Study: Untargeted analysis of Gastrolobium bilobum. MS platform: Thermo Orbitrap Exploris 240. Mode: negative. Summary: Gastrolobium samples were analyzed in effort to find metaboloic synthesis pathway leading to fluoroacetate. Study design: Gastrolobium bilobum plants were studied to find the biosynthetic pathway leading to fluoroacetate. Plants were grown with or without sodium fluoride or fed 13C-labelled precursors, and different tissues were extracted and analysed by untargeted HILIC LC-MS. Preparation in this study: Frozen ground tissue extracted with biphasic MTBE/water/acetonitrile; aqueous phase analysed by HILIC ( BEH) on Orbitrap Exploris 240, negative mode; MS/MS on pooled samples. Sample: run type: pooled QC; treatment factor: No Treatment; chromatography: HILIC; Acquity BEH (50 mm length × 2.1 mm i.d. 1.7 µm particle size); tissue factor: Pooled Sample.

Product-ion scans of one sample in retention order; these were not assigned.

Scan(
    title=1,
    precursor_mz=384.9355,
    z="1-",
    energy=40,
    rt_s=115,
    x=[58.9161,112.9856,113.9891,180.9730,181.9760,202.0788,203.0830,249.9641],
    i=[36,591,231,58,51,999,141,57]
)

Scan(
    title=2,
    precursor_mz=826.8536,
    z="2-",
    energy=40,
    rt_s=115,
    x=[163.3909,180.9734,189.0186,202.0788,203.0819,227.0617,248.9608,316.9479,339.0384,341.7147,384.9399,422.6913,452.9201,520.9138,588.9056,656.8845,724.8666],
    i=[49,185,58,999,164,61,483,321,50,43,112,48,103,145,101,81,96]
)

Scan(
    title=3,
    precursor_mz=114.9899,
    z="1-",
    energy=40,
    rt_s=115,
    x=[44.9982,47.0025,68.9960,114.9901],
    i=[816,999,237,117]
)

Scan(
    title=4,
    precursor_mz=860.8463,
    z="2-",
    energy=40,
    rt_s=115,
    x=[156.1201,180.9729,197.4733,202.0787,203.0827,248.9606,316.9473,384.9347,389.4030,410.3649,452.9229,520.9113,582.6359,588.8984,792.8887,1020.0731,1020.3824],
    i=[46,322,42,999,104,595,581,479,48,46,518,251,60,124,54,55,51]
)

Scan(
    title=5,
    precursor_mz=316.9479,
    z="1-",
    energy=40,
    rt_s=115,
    x=[82.0796,102.1095,112.9858,113.9890,138.0554,202.0790,203.0828,291.0530],
    i=[30,35,356,213,75,999,120,34]
)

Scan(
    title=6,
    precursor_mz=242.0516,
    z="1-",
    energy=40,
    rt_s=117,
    x=[87.0087,111.0449,174.9558,202.0788,203.0826,217.0087,234.8451,239.9525],
    i=[190,45,48,999,148,38,42,38]
)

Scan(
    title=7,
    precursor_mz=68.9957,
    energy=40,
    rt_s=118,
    x=[44.6340,63.8574,65.1499,68.9958],
    i=[254,297,255,999]
)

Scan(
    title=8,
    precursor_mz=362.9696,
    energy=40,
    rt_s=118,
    x=[91.9805,99.0288,118.9926,168.9888,202.0787,203.0836,318.9796],
    i=[37,31,70,260,999,125,270]
)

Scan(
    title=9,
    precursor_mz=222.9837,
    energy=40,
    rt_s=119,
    x=[72.9932,112.9866,129.0194,136.9855,154.9962,180.9734,202.0788,203.0823,222.9840],
    i=[256,86,31,508,510,76,999,106,128]
)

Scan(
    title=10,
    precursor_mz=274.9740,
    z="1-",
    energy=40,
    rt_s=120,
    x=[59.0141,202.0789,203.0826,227.0504,246.9794,257.7292],
    i=[38,999,165,47,58,38]
)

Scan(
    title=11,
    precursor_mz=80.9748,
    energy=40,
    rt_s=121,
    x=[43.8699,50.1655,53.2509],
    i=[966,933,999]
)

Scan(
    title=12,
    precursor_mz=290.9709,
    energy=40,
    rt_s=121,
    x=[64.9277,71.0145,72.9932,136.9860,154.9964,169.0122,180.9733,191.0570,202.0789,203.0820,222.9834,228.9802,246.9927],
    i=[34,34,78,159,256,44,54,185,999,209,315,30,156]
)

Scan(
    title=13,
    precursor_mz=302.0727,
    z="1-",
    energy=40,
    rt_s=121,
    x=[61.9884,65.0302,68.8867,76.8883,112.9854,118.0509,202.0788,203.0818,227.0575],
    i=[999,12,13,13,23,29,380,62,35]
)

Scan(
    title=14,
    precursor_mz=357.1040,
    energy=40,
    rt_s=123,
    x=[75.0087,129.0189,140.8208,144.9660,165.0405,191.0557,202.0788,203.0820,227.0535],
    i=[318,36,36,35,964,53,999,142,124]
)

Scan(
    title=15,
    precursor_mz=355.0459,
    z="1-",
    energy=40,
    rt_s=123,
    x=[118.9926,119.0353,162.9825,163.0616,191.0561,202.0789,203.0826],
    i=[999,34,593,205,262,841,128]
)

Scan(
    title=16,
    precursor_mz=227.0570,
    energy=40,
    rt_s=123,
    x=[99.0088,112.9873,114.8784,191.0562,198.2382,202.0589,202.0789,203.0826,217.9961],
    i=[57,41,29,63,31,23,999,190,31]
)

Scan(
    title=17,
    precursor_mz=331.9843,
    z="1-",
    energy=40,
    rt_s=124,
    x=[74.0829,112.9857,136.1035,149.0462,178.9749,202.0789,203.0816,212.9778,242.9900,258.9846,259.9929,261.0001,276.9953,286.9804,287.9888,288.9959],
    i=[29,31,26,54,39,999,161,37,104,138,100,50,305,156,248,589]
)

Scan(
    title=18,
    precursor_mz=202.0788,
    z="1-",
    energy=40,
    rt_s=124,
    x=[114.9495,130.1352,168.1604,178.0934,202.0789],
    i=[33,28,28,32,999]
)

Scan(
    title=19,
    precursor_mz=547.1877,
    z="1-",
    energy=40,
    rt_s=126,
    x=[71.9504,79.1147,85.0296,93.0348,127.0405,173.0465,191.0562,202.0789,202.1030,203.0828,229.0147,258.7143,420.9559,543.4512],
    i=[13,11,47,14,16,15,999,365,13,49,14,11,12,12]
)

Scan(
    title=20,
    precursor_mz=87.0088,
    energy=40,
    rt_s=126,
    x=[40.5007,40.9785,52.6966,53.5591,55.2719,64.4914,64.7889,87.0089],
    i=[115,114,102,133,129,121,114,999]
)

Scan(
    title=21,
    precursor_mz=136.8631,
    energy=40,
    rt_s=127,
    x=[59.0270,93.0345,136.8629],
    i=[15,37,999]
)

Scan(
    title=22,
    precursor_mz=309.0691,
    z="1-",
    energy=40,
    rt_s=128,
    x=[97.8662,107.0398,115.0041,125.0379,131.0452,133.0144,136.9858,141.0218,174.9708,202.0788,203.0825,227.0524],
    i=[32,32,89,34,38,281,34,31,125,999,174,117]
)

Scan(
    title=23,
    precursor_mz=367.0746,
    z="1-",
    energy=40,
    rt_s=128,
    x=[59.0141,72.0091,85.0295,87.0089,89.0356,102.0910,115.0151,129.0202,132.0415,133.0149,159.8316,174.9704,175.0472,191.0237,191.0562,202.0566,202.0789,203.0823,251.0229,349.0229],
    i=[32,97,39,37,581,16,37,18,561,38,13,112,389,19,999,27,354,72,25,41]
)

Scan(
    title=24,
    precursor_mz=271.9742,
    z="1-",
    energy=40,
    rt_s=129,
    x=[88.9925,118.8601,181.9790,199.9893,202.0790,203.0832,225.9695,243.9795,271.9752],
    i=[32,29,602,202,999,214,74,898,192]
)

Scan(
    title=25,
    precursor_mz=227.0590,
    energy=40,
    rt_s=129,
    x=[54.0184,99.0088,112.9784,143.9929,191.0557,202.0791,203.0820],
    i=[38,54,37,40,78,999,169]
)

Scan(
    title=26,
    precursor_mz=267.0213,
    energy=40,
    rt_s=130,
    x=[113.0359,131.0462,202.0788,203.0823,218.0382],
    i=[54,181,999,167,37]
)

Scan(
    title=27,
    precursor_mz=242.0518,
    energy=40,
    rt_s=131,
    x=[61.9884,196.0636,202.0582,202.0789,203.0830,227.0475,227.0701],
    i=[474,38,20,999,202,40,49]
)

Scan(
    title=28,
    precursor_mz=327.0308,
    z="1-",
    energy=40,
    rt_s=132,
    x=[85.0295,93.0353,102.9488,112.9857,115.0042,133.0146,135.0297,146.9391,154.9107,184.1897,190.9290,191.0343,191.0562,202.0790,202.1035,203.0833,213.0387,231.0490,233.0452,259.0438,327.0324],
    i=[54,36,137,40,32,63,59,94,24,24,70,43,999,772,36,124,62,63,26,164,56]
)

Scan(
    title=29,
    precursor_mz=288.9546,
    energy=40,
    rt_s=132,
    x=[85.0298,98.9071,105.0195,114.9021,115.0037,133.0141,163.9337,181.8246,188.2430,191.0564,202.0788,203.0829,288.9548],
    i=[38,43,40,119,85,222,33,29,29,602,999,172,676]
)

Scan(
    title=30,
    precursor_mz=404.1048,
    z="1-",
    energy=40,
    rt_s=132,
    x=[61.9884,162.8217,191.0562,202.0788,203.0826,220.0271,227.0601,347.0783,353.8929],
    i=[999,26,44,825,159,22,44,21,25]
)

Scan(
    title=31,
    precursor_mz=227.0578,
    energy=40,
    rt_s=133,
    x=[99.0089,112.9879,178.8757,191.0565,202.0787,203.0823],
    i=[79,57,27,72,999,131]
)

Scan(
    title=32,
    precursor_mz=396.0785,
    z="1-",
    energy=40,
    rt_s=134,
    x=[89.9070,133.0147,158.1874,191.0562,192.0599,202.0425,202.0788,203.0822,215.0502,227.0605],
    i=[28,47,31,40,40,33,999,137,29,48]
)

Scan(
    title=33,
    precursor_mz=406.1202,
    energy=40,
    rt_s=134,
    x=[61.9884,74.0723,85.0296,86.0332,94.0377,191.0563,192.0599,202.0790,203.0834,212.7879,227.0658],
    i=[999,16,33,19,14,352,383,460,65,15,16]
)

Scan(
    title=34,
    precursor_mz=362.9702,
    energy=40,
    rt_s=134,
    x=[78.9595,84.9385,89.9997,114.9491,118.9930,128.9291,158.9388,160.8939,168.9893,191.0565,202.0788,202.9292,203.0823,204.0465,300.8751,306.8870,318.9804,335.0017,337.0984,344.8633],
    i=[39,65,40,327,81,165,171,61,176,114,999,165,136,44,76,55,182,38,33,105]
)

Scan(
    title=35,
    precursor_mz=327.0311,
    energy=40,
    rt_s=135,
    x=[85.0296,102.9489,103.9320,115.0027,135.0300,146.9390,157.0153,190.9276,191.0562,202.0788,203.0822,227.0551,259.0450,267.0732,313.0493],
    i=[35,179,35,36,83,132,39,66,658,999,179,66,129,72,33]
)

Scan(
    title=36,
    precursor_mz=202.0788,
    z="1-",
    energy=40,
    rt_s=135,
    x=[58.6790,61.5779,99.1507,114.9496,122.6796,158.5508,188.0566,202.0789],
    i=[30,32,30,56,34,34,30,999]
)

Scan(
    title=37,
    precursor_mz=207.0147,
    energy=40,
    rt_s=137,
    x=[59.0141,75.0088,75.9326,89.0247,97.0313,135.0300,202.0790,203.0826],
    i=[36,296,33,42,36,671,999,161]
)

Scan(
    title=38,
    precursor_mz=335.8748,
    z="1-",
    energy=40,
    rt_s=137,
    x=[78.9591,202.0790,203.0823,225.8535,227.0542,243.8392,243.8636,289.8682],
    i=[33,802,141,104,31,19,999,45]
)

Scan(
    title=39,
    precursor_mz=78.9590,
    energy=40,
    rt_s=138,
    x=[45.4969,78.9591],
    i=[19,999]
)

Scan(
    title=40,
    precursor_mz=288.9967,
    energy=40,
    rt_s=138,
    x=[85.0295,87.0089,93.0347,96.9696,127.0403,191.0206,191.0561,202.0788],
    i=[43,16,14,21,12,11,999,39]
)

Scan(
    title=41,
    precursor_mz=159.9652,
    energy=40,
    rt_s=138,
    x=[57.9755,61.9884,91.0377,96.9703],
    i=[40,999,28,50]
)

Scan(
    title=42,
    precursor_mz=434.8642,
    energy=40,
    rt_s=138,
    x=[78.9590,96.9696,180.9075,198.9182,202.0585,202.0788,203.0824,216.9284,227.0646,282.8585,300.8661,318.8772,336.8869],
    i=[426,808,37,285,26,999,166,250,42,34,356,556,285]
)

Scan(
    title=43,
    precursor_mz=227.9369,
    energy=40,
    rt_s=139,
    x=[61.9886,84.9386,95.9673,139.9575,173.9626,183.9469,202.0789,203.0821],
    i=[51,38,92,55,34,242,999,142]
)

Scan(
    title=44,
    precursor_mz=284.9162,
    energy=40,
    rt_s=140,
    x=[69.0436,78.9592,96.9696,164.9569,186.8654,198.9179,202.0788,203.0822,216.9287,238.9105],
    i=[26,175,223,39,46,62,999,133,53,110]
)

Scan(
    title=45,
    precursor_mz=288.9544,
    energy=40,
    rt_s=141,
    x=[159.2072,191.0562,202.0787,203.0825,288.9539],
    i=[31,326,999,145,161]
)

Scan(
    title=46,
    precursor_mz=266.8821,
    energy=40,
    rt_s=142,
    x=[62.9642,65.9238,78.9590,154.9051,198.8948,202.0789,203.0826,220.8772],
    i=[35,39,61,456,106,999,162,86]
)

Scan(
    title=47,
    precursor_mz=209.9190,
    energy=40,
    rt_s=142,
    x=[50.0232,61.9883,89.9258,117.9211,119.9238,163.9141,202.0787,202.1027,203.0822],
    i=[34,95,137,42,81,111,999,44,190]
)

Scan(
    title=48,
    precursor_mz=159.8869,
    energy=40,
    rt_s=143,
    x=[58.8888,61.8900,61.9883,133.0266,148.1839,159.8880],
    i=[81,95,999,133,78,509]
)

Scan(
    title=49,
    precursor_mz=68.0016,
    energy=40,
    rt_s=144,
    x=[42.8783,53.0376,60.2436,68.0018],
    i=[335,320,288,999]
)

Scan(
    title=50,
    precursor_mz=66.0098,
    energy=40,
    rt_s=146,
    x=[45.2909,66.0098],
    i=[49,999]
)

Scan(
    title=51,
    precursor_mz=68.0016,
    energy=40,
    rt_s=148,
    x=[48.8700,68.0017],
    i=[425,999]
)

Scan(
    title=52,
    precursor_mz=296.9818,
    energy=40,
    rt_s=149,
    x=[68.9959,73.9379,75.9783,92.9203,94.9171,112.9855,122.9519,132.9805,136.9097,138.9069,150.9468,158.9779,160.9765,180.8996,182.8965,202.0788,202.1031,203.0831,219.8823],
    i=[231,38,28,100,152,425,37,35,102,283,46,39,68,75,175,999,43,116,34]
)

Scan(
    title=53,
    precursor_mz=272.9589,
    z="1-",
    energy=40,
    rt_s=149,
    x=[97.8563,102.9889,118.0561,130.9836,131.9847,158.9784,159.9799,160.7987,202.0790,203.0823,227.0624],
    i=[38,72,31,244,271,357,306,37,999,124,70]
)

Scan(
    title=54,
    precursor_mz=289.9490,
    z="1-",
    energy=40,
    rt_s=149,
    x=[61.9884,88.8963,202.0789,203.0823,214.2461],
    i=[44,37,999,146,44]
)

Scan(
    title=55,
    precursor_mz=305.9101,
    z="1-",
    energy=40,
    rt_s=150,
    x=[90.0839,202.0789,203.0826,227.0613],
    i=[36,999,173,33]
)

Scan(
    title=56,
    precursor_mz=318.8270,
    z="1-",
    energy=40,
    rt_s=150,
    x=[69.0079,100.9542,202.0789,203.0829,227.0661,238.8705],
    i=[30,33,999,176,62,310]
)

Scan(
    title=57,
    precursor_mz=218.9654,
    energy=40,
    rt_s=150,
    x=[83.0172,96.9601,98.9561,98.9636,112.9858,138.9373,187.9049,202.0788,203.0824],
    i=[30,175,145,38,109,52,28,999,173]
)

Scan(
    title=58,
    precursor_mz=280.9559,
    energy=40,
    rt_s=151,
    x=[53.8987,55.9685,71.9546,96.9602,114.9022,152.8951,189.7780,202.0789,203.0828,227.0587],
    i=[42,35,35,134,37,36,35,999,185,125]
)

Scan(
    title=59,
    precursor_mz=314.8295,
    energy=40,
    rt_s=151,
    x=[52.0180,77.0996,96.9602,136.9403,202.0789,203.0832,216.9016,227.0626,234.8723],
    i=[36,34,104,71,999,113,64,70,93]
)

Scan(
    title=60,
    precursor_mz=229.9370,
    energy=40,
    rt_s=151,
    x=[68.9957,69.9992,112.9856,113.9891,182.9889,183.9910,185.8833,185.9487,202.0787,202.1027,203.0827,227.0523],
    i=[189,44,271,296,97,210,43,46,999,32,156,95]
)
